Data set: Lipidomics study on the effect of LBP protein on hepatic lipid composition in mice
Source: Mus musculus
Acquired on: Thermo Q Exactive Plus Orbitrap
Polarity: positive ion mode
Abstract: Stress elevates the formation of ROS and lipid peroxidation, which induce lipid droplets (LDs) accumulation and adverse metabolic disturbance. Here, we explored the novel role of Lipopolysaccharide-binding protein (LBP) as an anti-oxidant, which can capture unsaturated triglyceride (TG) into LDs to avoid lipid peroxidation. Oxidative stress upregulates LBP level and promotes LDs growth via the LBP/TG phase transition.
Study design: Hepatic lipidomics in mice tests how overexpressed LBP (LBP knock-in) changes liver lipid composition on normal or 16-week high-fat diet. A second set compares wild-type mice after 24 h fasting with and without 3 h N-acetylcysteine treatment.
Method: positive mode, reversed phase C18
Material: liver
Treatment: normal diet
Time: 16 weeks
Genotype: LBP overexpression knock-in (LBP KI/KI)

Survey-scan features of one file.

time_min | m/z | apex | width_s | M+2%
16.09 | 383.318 | 6.7e4 | 120 | -
16.11 | 894.815 | 1.5e6 | 20 | 17
16.11 | 866.784 | 9.4e5 | 7 | -
16.11 | 865.672 | 5.0e5 | 10 | 22
16.11 | 901.777 | 3.4e5 | 18 | -
16.11 | 801.698 | 7.0e4 | 17 | -
16.13 | 891.688 | 1.1e6 | 14 | 24
16.13 | 269.227 | 1.0e6 | 6 | -
16.13 | 912.783 | 2.4e5 | 13 | -
16.16 | 888.718 | 1.3e5 | 10 | -
16.16 | 268.200 | 6.6e4 | 10 | -
16.18 | 917.703 | 1.3e6 | 6 | -
16.18 | 925.807 | 1.0e6 | 8 | 16
16.18 | 1304.371 | 7.5e5 | 6 | 97
16.18 | 980.868 | 6.0e5 | 7 | -
16.18 | 1303.370 | 5.7e5 | 6 | -
16.18 | 966.854 | 4.6e5 | 7 | -
16.18 | 1318.386 | 4.6e5 | 6 | -
16.18 | 882.760 | 2.9e5 | 11 | -
16.18 | 243.197 | 7.4e4 | 10 | -
16.18 | 312.890 | 7.0e4 | 57 | -
16.21 | 908.774 | 7.5e5 | 7 | 25
16.21 | 940.838 | 6.4e5 | 11 | -
16.21 | 954.853 | 6.3e5 | 13 | -
16.21 | 913.730 | 3.9e5 | 6 | -
16.21 | 502.413 | 2.6e5 | 447 | -
16.21 | 492.407 | 1.2e5 | 48 | -
16.21 | 271.191 | 1.1e5 | 35 | -
16.21 | 399.327 | 9.8e4 | 70 | -
16.21 | 307.191 | 9.3e4 | 112 | -
16.21 | 519.411 | 8.2e4 | 37 | -
16.21 | 916.830 | 7.3e4 | 10 | -
16.21 | 223.065 | 7.2e4 | 18 | -
16.21 | 610.544 | 7.0e4 | 76 | -
16.23 | 1004.869 | 1.6e6 | 6 | 26
16.23 | 990.853 | 1.3e6 | 6 | 38
16.23 | 974.821 | 1.2e6 | 6 | -
16.23 | 561.560 | 1.0e6 | 4 | -
16.23 | 967.719 | 8.6e5 | 6 | -
16.23 | 962.799 | 6.2e5 | 6 | -
